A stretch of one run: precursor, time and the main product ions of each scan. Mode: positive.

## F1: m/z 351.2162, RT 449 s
351.214:56 293.137:3 277.217:7 259.205:8 203.084:15 202.078:100 199.148:3 147.117:5 123.042:4 121.101:4 107.085:4 95.085:3 81.070:4

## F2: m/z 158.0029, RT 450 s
158.003:9 148.018:19 130.008:7 125.002:100 106.992:17 97.008:13

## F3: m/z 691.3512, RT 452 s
691.351:100 529.297:11 314.245:3 291.750:3 203.084:13 202.078:81 175.934:3 95.064:3 87.952:3

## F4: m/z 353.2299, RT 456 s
353.230:100 325.168:2 272.127:26 243.209:2 228.975:2 223.094:2 203.085:9 202.078:45 200.106:4 194.818:2 123.117:2 97.029:2 95.086:2

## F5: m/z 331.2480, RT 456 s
315.903:4 313.237:4 304.777:3 295.227:14 277.217:5 243.136:4 203.084:17 202.078:100 165.128:4 125.096:4 113.096:5 85.101:3 67.962:3

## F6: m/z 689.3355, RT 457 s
689.335:100 607.926:2 527.282:12 356.134:2 203.083:10 202.078:54 136.916:2 128.009:2 82.936:2

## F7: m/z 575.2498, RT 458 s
575.247:31 557.237:10 548.686:3 392.087:4 367.977:4 349.235:98 341.050:5 230.995:4 203.081:19 203.071:4 202.078:100 104.111:3

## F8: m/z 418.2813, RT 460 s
418.284:19 296.214:3 203.085:18 202.078:100 182.922:4 136.062:20

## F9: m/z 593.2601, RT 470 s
593.258:15 575.248:6 367.246:72 365.230:12 329.191:3 203.084:19 202.078:100 77.967:3

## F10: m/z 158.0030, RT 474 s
158.003:10 148.019:23 130.008:8 125.003:100 106.992:19 102.091:12 97.008:14

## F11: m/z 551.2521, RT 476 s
421.827:3 252.204:12 251.201:6 234.193:4 203.085:18 202.078:100 125.096:8

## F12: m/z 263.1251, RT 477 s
263.125:100 245.154:2 240.091:2 235.085:3 217.075:4 205.083:2 203.143:1 203.085:4 202.078:24 177.128:1 147.897:1 130.062:1 123.080:1 121.101:1 109.065:1 95.085:1 54.952:1 53.990:1

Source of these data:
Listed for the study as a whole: Synechococcus, environmental samples
MS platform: Orbitrap Exploris 480
Material: algal extract only
Method: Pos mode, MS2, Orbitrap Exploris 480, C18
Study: DOM Interlab Ring Trial LCMS - Lab 26
Tags: LCMS, DOM, Algal, Interlab
